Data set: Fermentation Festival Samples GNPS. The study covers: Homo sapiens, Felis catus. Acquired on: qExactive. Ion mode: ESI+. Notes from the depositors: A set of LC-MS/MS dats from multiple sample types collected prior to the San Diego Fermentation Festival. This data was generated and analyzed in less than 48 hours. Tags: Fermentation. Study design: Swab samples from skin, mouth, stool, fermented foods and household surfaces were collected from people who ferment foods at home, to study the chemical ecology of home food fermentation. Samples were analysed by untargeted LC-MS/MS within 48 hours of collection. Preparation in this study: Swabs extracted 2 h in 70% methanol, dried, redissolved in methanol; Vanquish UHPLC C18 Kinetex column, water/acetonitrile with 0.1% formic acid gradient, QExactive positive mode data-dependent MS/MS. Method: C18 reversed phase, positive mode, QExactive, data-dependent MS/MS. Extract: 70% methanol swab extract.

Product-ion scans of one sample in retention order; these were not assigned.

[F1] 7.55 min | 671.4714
107.0857; 10
109.1016; 7
123.1170; 3
125.0961; 63
135.0804; 6
143.1067; 5
153.0907; 11
171.1013; 25
189.1119; 83
227.1274; 100
239.2368; 5
245.1381; 14
313.2738; 3
379.2102; 2
397.2217; 33
415.2321; 12
465.3575; 4
483.3671; 23

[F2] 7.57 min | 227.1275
107.0856; 15
109.1013; 10
125.0961; 52
135.0804; 10
135.1166; 4
145.1004; 2
151.1113; 3
153.0912; 2
160.8191; 2
163.1118; 3
171.1013; 4
189.1121; 29
192.9020; 2
227.1273; 100

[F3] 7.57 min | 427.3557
105.0704; 11
107.0857; 15
109.1014; 33
111.1170; 12
121.1012; 17
123.1169; 20
125.0597; 44
133.1013; 12
135.1168; 17
137.1323; 12
143.0701; 22
145.0857; 16
145.1009; 23
147.1166; 24
149.1323; 13
159.1165; 24
161.1323; 16
241.1943; 17
245.1532; 13
381.3510; 54
409.3448; 29
427.3560; 100

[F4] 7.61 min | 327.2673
107.0857; 60
109.1014; 92
119.0855; 33
121.1013; 100
123.1168; 36
133.1011; 59
135.1167; 29
147.1170; 28
159.1167; 33
161.1323; 25
163.1478; 22
173.1326; 26
175.1477; 49
187.1478; 35
189.1639; 25
201.1638; 35
205.1583; 57
231.1737; 25
241.1946; 33
257.1896; 23
309.2577; 25
327.2683; 95

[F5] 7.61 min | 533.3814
109.1015; 1
123.1158; 1
145.0642; 4
195.0989; 27
221.1148; 1
223.0951; 1
231.0991; 1
249.1094; 1
251.1247; 7
277.1396; 1
339.2888; 10
365.9905; 1
436.7545; 1
533.3798; 100

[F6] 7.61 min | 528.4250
107.0857; 3
109.1014; 61
111.0805; 4
111.1171; 4
119.0854; 5
121.1014; 8
123.1169; 3
135.1169; 8
137.0960; 4
149.1325; 5
155.1064; 22
173.1171; 29
191.1062; 3
209.1172; 3
229.1430; 77
247.2418; 4
265.2521; 9
313.2726; 3
339.2888; 100
493.3877; 36

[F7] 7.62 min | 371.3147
101.0600; 58
111.0443; 85
129.0546; 100
147.0650; 44

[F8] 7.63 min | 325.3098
107.0858; 50
109.1013; 54
111.0807; 48
111.1170; 36
115.0756; 39
121.1012; 61
123.1168; 29
125.0960; 60
129.0910; 30
135.1167; 83
139.1116; 71
149.1323; 100
153.1271; 66
163.1479; 82
167.1428; 44
177.1637; 47
181.1584; 28
191.1791; 30
195.1734; 23
205.1945; 22
233.2258; 21
289.2867; 17

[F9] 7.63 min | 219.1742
107.0858; 12
109.1013; 4
116.1272; 3
119.0856; 5
121.1013; 6
123.1174; 3
133.1013; 5
135.1166; 3
139.1029; 3
145.1006; 4
149.0962; 3
153.1914; 3
159.1167; 6
161.1328; 4
163.1111; 4
201.1635; 27
203.1434; 6
219.1736; 100

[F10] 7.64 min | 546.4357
107.0860; 5
109.1016; 12
114.0663; 3
125.0483; 3
125.0962; 37
171.1012; 17
189.1118; 51
213.1123; 4
227.1273; 100
245.1379; 35
267.2682; 3
341.3045; 67
405.1538; 3
511.3978; 45

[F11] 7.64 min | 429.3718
107.0857; 16
109.1014; 21
121.1012; 14
123.1168; 14
133.1010; 15
135.1167; 14
145.1010; 15
147.1165; 15
157.1010; 14
159.1166; 21
177.1271; 29
199.1478; 15
211.1479; 13
215.1431; 15
217.1583; 14
229.1584; 14
253.1948; 18
257.1893; 14
271.2052; 19
393.3507; 60
411.3615; 100
429.3712; 97

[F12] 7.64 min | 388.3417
101.0600; 34
111.0443; 61
129.0546; 100
147.0650; 49

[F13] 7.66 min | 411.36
105.0702; 4
107.0856; 6
109.1014; 20
111.1170; 5
119.0857; 4
121.1013; 6
123.1167; 7
133.1013; 8
135.1168; 8
137.1322; 5
145.1010; 5
147.1162; 6
157.1008; 11
159.1167; 10
163.1478; 5
171.1169; 5
175.1118; 4
197.1319; 5
211.1480; 6
253.1955; 6
393.3514; 25
411.3652; 100

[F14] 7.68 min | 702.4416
125.0962; 6
139.1114; 3
177.0179; 6
189.1120; 7
203.1275; 7
205.0128; 8
221.0077; 11
223.0235; 47
227.1273; 10
239.0189; 4
241.1425; 9
249.0026; 51
251.0185; 10
267.0132; 42
276.9980; 5
295.0080; 100
305.0656; 4
313.0184; 37
323.0759; 7
411.2364; 7
429.2492; 3
497.3828; 3

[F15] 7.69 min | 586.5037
105.0701; 13
107.0858; 13
109.1013; 29
121.1012; 18
123.1171; 11
125.0963; 21
133.1011; 12
135.1167; 19
137.0956; 12
139.1113; 13
147.1165; 10
149.1327; 13
151.1115; 19
161.1324; 25
179.1429; 16
189.1118; 16
231.2093; 12
241.1948; 11
249.2213; 21
259.2050; 18
277.2159; 100
295.2259; 39

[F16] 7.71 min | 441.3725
107.0858; 55
109.1014; 100
111.1170; 28
119.0856; 30
121.1014; 77
123.1168; 60
133.1013; 34
135.1169; 70
137.1323; 38
147.1168; 38
149.1327; 47
161.1326; 45
163.1480; 34
175.1478; 29
177.1635; 30
205.1946; 33
217.1948; 37
231.2104; 54
245.2255; 29
405.3531; 44
423.3622; 82
441.3782; 74

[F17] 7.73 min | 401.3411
107.0856; 19
109.1014; 21
111.1171; 10
119.0859; 8
121.1013; 29
123.1168; 14
133.1009; 9
135.1167; 83
137.1323; 7
149.1327; 20
161.0962; 9
161.1324; 8
163.1481; 35
177.1635; 23
189.1637; 8
191.1792; 10
243.1744; 9
273.2573; 15
275.2729; 100
291.2679; 8
383.3279; 20
401.3413; 69

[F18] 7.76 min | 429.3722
107.0858; 4
109.1014; 6
111.1171; 3
121.1013; 3
123.1168; 3
133.1011; 3
135.1167; 3
145.1010; 3
147.1167; 3
149.1324; 3
157.1010; 4
159.1167; 6
163.1116; 3
173.1323; 3
175.1115; 10
189.1272; 2
229.1585; 3
253.1947; 4
271.2051; 3
393.3509; 12
411.3614; 25
429.3722; 100

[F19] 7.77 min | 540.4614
103.0546; 3
109.1017; 3
110.0602; 2
110.0967; 11
111.0807; 6
120.0811; 9
121.0649; 12
126.0914; 22
138.0912; 100
139.0752; 21
144.1021; 3
156.1019; 84
174.1124; 31
378.3729; 3
486.4332; 4
504.4388; 8
522.4514; 59
540.4631; 37

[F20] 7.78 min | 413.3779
105.0702; 44
107.0856; 21
109.1015; 22
121.1014; 26
123.1166; 22
131.0856; 20
133.1012; 37
135.1168; 24
145.1013; 35
147.1169; 31
149.1322; 20
159.1167; 95
161.1322; 32
173.1323; 41
187.1479; 28
199.1476; 23
201.1640; 27
213.1635; 44
241.1938; 20
255.2107; 29
395.3675; 100
413.3784; 48

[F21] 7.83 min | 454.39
121.1012; 2
154.1223; 8
155.1066; 9
180.1374; 3
196.1329; 15
210.1489; 2
264.2690; 4
406.3670; 14
413.2660; 3
418.3675; 11
436.3779; 100

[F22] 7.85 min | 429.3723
107.0857; 4
109.1014; 8
121.1014; 4
123.1170; 4
133.1010; 4
135.1168; 5
145.1010; 4
147.1169; 4
149.1328; 4
157.1013; 5
159.1165; 8
161.1321; 3
173.1321; 4
175.1117; 10
185.1328; 3
211.1484; 4
239.1797; 3
253.1953; 6
271.2058; 4
393.3509; 16
411.3618; 27
429.3721; 100

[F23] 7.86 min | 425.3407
107.0858; 7
109.1015; 14
111.1170; 4
121.0649; 13
121.1014; 7
123.1169; 7
133.1012; 4
135.1168; 7
137.1325; 5
147.0802; 4
147.1166; 4
149.1325; 6
159.0803; 8
163.1480; 5
171.0802; 21
173.0959; 7
177.1634; 4
189.1637; 4
191.1792; 4
267.1743; 7
407.3247; 7
425.3401; 100

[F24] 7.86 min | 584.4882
107.0858; 3
109.1015; 3
121.1013; 4
133.1015; 4
135.1168; 8
137.0961; 3
138.0912; 4
145.1008; 5
149.0959; 5
151.1116; 42
159.1168; 4
163.1115; 20
177.1272; 9
181.1222; 5
223.1325; 18
227.1275; 26
247.2051; 3
275.2002; 20
283.1539; 4
293.2105; 100
341.3046; 22
549.4185; 5

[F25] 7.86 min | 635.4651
109.1015; 3
195.0994; 3
207.0991; 5
211.0939; 100
617.4504; 10
635.4616; 76

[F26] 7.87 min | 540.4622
110.0966; 10
111.0808; 6
120.0810; 8
121.0650; 9
126.0913; 21
138.0912; 100
139.0753; 18
156.1018; 69
174.1123; 29
504.4385; 7
522.4511; 54
540.4636; 36

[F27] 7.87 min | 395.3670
105.0702; 24
107.0858; 26
109.1014; 30
111.1171; 16
119.0856; 16
121.1011; 18
123.1168; 17
131.0856; 18
133.1013; 52
135.1165; 18
145.1010; 69
147.1166; 48
149.1322; 16
157.1012; 16
159.1167; 82
161.1322; 25
173.1323; 28
185.1326; 13
199.1478; 18
213.1636; 22
255.2109; 17
395.3680; 100

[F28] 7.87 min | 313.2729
103.0753; 4
109.1016; 35
111.1172; 5
123.1168; 19
131.9746; 4
137.1323; 8
149.0599; 6
239.2377; 5
257.2482; 20
313.2730; 100

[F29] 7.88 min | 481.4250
105.0700; 27
107.0859; 39
109.1015; 100
111.1171; 38
119.0856; 35
121.1012; 39
123.0805; 14
123.1169; 37
125.0961; 16
133.1011; 49
135.1171; 20
137.0959; 27
147.1166; 42
149.1327; 27
151.1117; 20
161.1322; 41
163.1482; 27
165.1274; 17
175.1480; 33
183.1743; 17
189.1630; 15
245.2261; 27

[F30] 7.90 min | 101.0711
101.0600; 25
101.0713; 100
101.0793; 45
101.1073; 5

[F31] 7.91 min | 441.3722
107.0858; 30
109.1014; 49
119.0855; 21
121.1012; 43
123.1170; 27
133.1011; 30
135.1168; 25
147.1165; 19
149.1324; 26
161.1324; 25
163.1478; 20
189.1640; 22
191.1791; 24
203.1792; 73
205.1585; 47
205.1949; 24
217.1947; 44
221.1897; 48
231.2101; 25
245.2260; 33
423.3615; 100
441.3704; 26

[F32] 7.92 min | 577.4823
105.0697; 20
107.0857; 70
109.1014; 98
111.1172; 21
119.0858; 50
121.1012; 100
123.1166; 26
125.0961; 52
133.1012; 49
135.0810; 18
135.1169; 85
137.0958; 56
147.1169; 49
149.0960; 20
149.1324; 53
159.1168; 27
161.1329; 22
209.0783; 48
249.2215; 23
265.2521; 21
277.2151; 99
295.2265; 22

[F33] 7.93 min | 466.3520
105.0338; 18
149.0596; 90
163.0752; 25
269.2471; 24
283.2627; 100

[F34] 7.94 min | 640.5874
255.2312; 29
283.2626; 100
311.2936; 33

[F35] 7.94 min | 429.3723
105.0701; 15
107.0857; 14
109.1014; 28
123.1169; 15
127.0753; 32
128.0786; 13
133.1012; 17
135.1167; 18
145.1009; 16
147.1166; 18
149.1324; 13
157.1010; 28
159.1165; 29
173.1324; 13
175.1116; 21
199.1479; 14
211.1480; 16
229.1586; 14
253.1944; 20
393.3507; 74
411.3613; 100
429.3713; 51

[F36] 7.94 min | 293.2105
105.0705; 7
107.0859; 23
109.1013; 12
119.0855; 14
121.1013; 10
123.0804; 12
133.1013; 15
135.1165; 12
145.1010; 13
147.0805; 6
149.0234; 13
149.0961; 33
151.1116; 100
159.1169; 17
163.1116; 61
165.1275; 18
177.1273; 22
187.1118; 13
205.1216; 11
223.1324; 59
275.2003; 34
293.2099; 53

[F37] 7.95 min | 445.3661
109.1014; 7
110.0726; 9
111.1169; 3
121.1014; 3
123.1169; 6
133.1011; 6
135.1169; 5
137.0594; 9
149.1325; 3
152.0831; 12
165.0910; 3
175.1103; 4
189.1270; 3
359.0281; 3
359.3300; 3
385.3463; 6
399.3611; 3
409.3454; 5
413.3398; 20
417.3683; 9
427.3562; 9
428.3640; 100

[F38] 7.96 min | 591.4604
107.0859; 1
123.1165; 1
195.0988; 29
215.8644; 1
221.1129; 1
235.1285; 2
307.1887; 5
317.2063; 2
335.2185; 50
411.3608; 6
591.4612; 100

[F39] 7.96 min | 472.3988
109.1014; 15
111.1169; 7
113.0599; 4
115.0755; 9
123.1168; 9
125.0597; 100
125.1324; 3
137.1322; 5
143.0701; 61
151.1482; 2
173.1172; 2
295.2994; 4

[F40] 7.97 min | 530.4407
109.1014; 75
110.0963; 6
111.0809; 7
111.1172; 6
119.0856; 8
123.1168; 8
128.1069; 16
137.0959; 7
137.1324; 3
146.1174; 9
155.1067; 23
173.1172; 32
229.1431; 83
267.2682; 6
285.2775; 6
341.3043; 100
494.4505; 3
495.4031; 50
512.4667; 6

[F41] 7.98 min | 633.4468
211.0938; 48
321.2404; 2
349.1606; 1
445.3433; 17
633.4467; 100

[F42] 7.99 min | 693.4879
107.0857; 1
109.1011; 1
125.0958; 4
143.1064; 1
153.9042; 1
183.0997; 5
189.1115; 2
199.1314; 1
211.0938; 13
227.1267; 6
249.1091; 3
315.2555; 1
409.1675; 1
409.2189; 24
483.4036; 7
505.3846; 20
511.4022; 1
533.3050; 1
533.3815; 16
552.5312; 1
612.1092; 1
693.4913; 100

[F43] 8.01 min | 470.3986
109.1014; 12
111.1170; 14
123.1169; 11
145.1010; 12
147.1167; 10
149.0959; 9
159.1166; 13
175.1115; 24
185.1322; 10
199.1478; 11
203.1428; 13
215.1428; 11
217.1584; 18
229.1584; 18
253.1948; 11
257.1894; 15
271.2051; 22
353.3200; 15
357.3146; 25
393.3508; 28
411.3615; 100
429.3720; 42

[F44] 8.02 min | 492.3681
105.0337; 12
133.1014; 3
149.0595; 100
309.2782; 83
363.1715; 6
451.3524; 3

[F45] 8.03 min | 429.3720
109.1014; 30
111.1169; 25
119.0856; 21
121.1013; 23
123.0806; 27
123.1167; 23
133.1012; 25
145.1010; 27
147.1167; 26
157.1009; 25
159.1165; 37
171.1165; 20
173.1322; 21
175.1114; 43
203.1428; 25
217.1581; 24
229.1585; 29
271.2054; 27
357.3145; 26
393.3515; 41
411.3618; 100
429.3710; 26

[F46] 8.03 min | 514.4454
101.0600; 100
107.0857; 26
109.1013; 27
113.0598; 25
119.0856; 12
121.0650; 14
121.1014; 47
123.1170; 12
133.1013; 20
135.1168; 51
137.1327; 11
149.1323; 56
151.1115; 43
151.1483; 13
159.1166; 86
167.1429; 12
177.1273; 49
195.1378; 64
233.2261; 74
243.2109; 27
261.2216; 29
279.2313; 23

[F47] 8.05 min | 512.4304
101.0600; 49
105.0702; 15
107.0858; 4
111.0807; 3
113.0599; 49
119.0856; 8
121.0645; 3
121.1015; 3
123.1165; 3
125.0597; 7
129.0547; 24
131.0855; 3
133.1011; 66
142.0771; 3
147.1167; 28
149.0958; 4
151.1115; 20
157.1011; 20
165.1272; 19
175.1115; 94
193.1221; 100
211.1326; 50

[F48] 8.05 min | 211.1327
101.0600; 55
105.0701; 30
107.0858; 6
111.0809; 8
113.0599; 84
119.0856; 22
121.1012; 6
125.0597; 13
129.0547; 11
131.0853; 6
133.1011; 100
137.0958; 5
142.0775; 6
147.1167; 35
149.0597; 6
149.0960; 6
151.1115; 15
157.1011; 31
165.1272; 15
175.1115; 63
193.1219; 39
211.1319; 12

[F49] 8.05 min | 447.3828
109.1014; 24
111.1171; 8
123.1170; 8
131.0849; 9
133.1007; 9
135.1169; 12
145.1007; 9
147.1158; 18
157.1009; 33
159.1160; 27
161.1322; 10
173.1318; 8
175.1114; 31
189.1273; 9
217.1588; 8
271.2052; 9
295.2450; 9
353.3202; 11
393.3509; 100
411.3616; 68
429.3720; 35
447.3798; 25

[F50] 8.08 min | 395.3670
105.0702; 31
107.0859; 20
109.1014; 26
111.1171; 16
119.0856; 19
121.1013; 21
123.1171; 16
131.0856; 22
133.1012; 52
135.1165; 17
145.1011; 81
147.1167; 50
149.1324; 15
157.1012; 16
159.1167; 88
161.1323; 21
173.1323; 27
187.1480; 14
199.1478; 20
213.1634; 17
255.2098; 21
395.3686; 100

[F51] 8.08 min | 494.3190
253.0419; 36
309.1045; 91
328.2574; 3
365.1670; 100
421.2291; 6

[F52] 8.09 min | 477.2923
147.1168; 3
171.1376; 6
253.0420; 100
309.1045; 85
365.1670; 30

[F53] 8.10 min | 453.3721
107.0858; 10
109.1014; 36
121.1012; 13
123.1169; 38
135.1167; 12
137.1323; 100
149.1324; 15
173.1322; 14
175.1479; 17
179.1792; 11
187.1478; 16
189.1636; 12
199.1479; 12
201.1635; 21
203.1791; 36
213.1635; 24
215.1791; 28
241.1946; 16
243.2103; 30
255.2102; 20
269.2257; 14
393.3508; 50

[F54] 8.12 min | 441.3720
107.0857; 41
109.1014; 65
119.0855; 25
121.1013; 68
123.1169; 56
133.1011; 37
135.1167; 49
137.1324; 41
147.1166; 27
149.1324; 33
161.1322; 26
163.1478; 18
175.1479; 28
177.1635; 14
189.1633; 20
203.1790; 15
231.2098; 25
245.2260; 37
257.2257; 33
271.2416; 34
303.2309; 24
441.3721; 100

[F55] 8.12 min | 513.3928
109.1013; 6
119.0855; 7
121.1012; 7
133.1010; 7
135.1165; 5
147.1164; 5
149.1323; 4
161.1323; 4
163.1480; 7
175.1480; 6
177.1633; 5
189.1636; 41
191.1792; 51
201.1635; 8
203.1792; 100
205.1947; 5
217.1949; 6
231.2098; 6
263.2004; 5
393.3516; 11
453.3734; 5
513.3907; 4

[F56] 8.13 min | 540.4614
105.0701; 4
107.0858; 4
109.0650; 28
109.1014; 3
111.0443; 4
119.0856; 8
121.1013; 7
135.1164; 6
139.0752; 10
145.1011; 20
151.0752; 100
155.1064; 4
161.1321; 5
163.1116; 33
165.0906; 4
175.0760; 5
179.1427; 7
181.1219; 8
185.1316; 4
193.0858; 7
203.1429; 5
221.1529; 9

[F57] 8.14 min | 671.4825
109.1012; 2
209.1149; 3
211.0573; 2
223.1309; 2
227.2004; 4
247.1299; 11
303.1565; 6
317.2093; 4
335.2188; 11
337.2731; 6
359.2557; 2
361.1978; 5
375.2509; 2
391.2431; 6
411.3614; 29
431.2782; 14
445.2920; 5
487.3369; 4
555.3980; 2
583.3958; 100
653.4753; 5
671.4865; 38

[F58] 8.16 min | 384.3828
100.0760; 38
107.0858; 35
109.1014; 61
111.0806; 43
111.1170; 100
114.0914; 51
121.1014; 67
123.1169; 34
125.0960; 35
125.1324; 30
128.1068; 13
135.1169; 88
139.1117; 21
142.1222; 12
149.1321; 62
153.1274; 8
163.1481; 24
177.1639; 9
331.3362; 24
349.3461; 29
366.3724; 66
384.3824; 29

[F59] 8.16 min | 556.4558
101.0599; 16
107.0858; 5
109.1014; 7
119.0857; 2
121.1014; 6
129.0544; 11
131.0855; 4
139.0748; 4
145.1008; 5
149.0961; 15
163.1116; 19
167.1065; 47
173.0962; 4
181.1222; 8
183.1014; 2
191.1063; 32
197.1167; 2
209.1169; 100
227.1273; 7
521.4191; 2

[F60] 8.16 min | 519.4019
235.1302; 100
519.3995; 32

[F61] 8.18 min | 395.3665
105.0702; 29
107.0858; 24
109.1014; 27
111.1172; 13
117.0698; 13
119.0856; 17
123.1170; 20
131.0855; 25
133.1012; 51
135.1165; 18
145.1011; 82
147.1166; 55
157.1008; 16
159.1167; 90
161.1321; 17
173.1322; 30
185.1322; 13
199.1477; 19
213.1639; 19
241.1951; 18
255.2108; 13
395.3701; 100

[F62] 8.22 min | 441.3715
107.0860; 49
109.1015; 71
111.1171; 10
119.0856; 19
121.1014; 57
123.1167; 45
133.1013; 35
135.1170; 38
137.1324; 38
147.1165; 29
149.1325; 32
161.1325; 23
163.1480; 20
175.1485; 24
189.1644; 10
217.1949; 10
231.2106; 31
245.2254; 28
257.2260; 25
271.2421; 25
303.2314; 29
441.3727; 100

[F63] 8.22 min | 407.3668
105.0702; 12
107.0856; 18
109.1013; 31
119.0857; 22
121.1011; 33
123.1170; 20
133.1013; 23
135.1167; 11
147.1167; 43
149.1322; 11
159.1167; 11
161.1325; 31
175.1481; 11
177.1633; 12
189.1630; 9
191.1797; 16
203.1792; 100
217.1943; 16
255.2112; 13
269.2262; 12
311.2737; 10
407.3717; 33
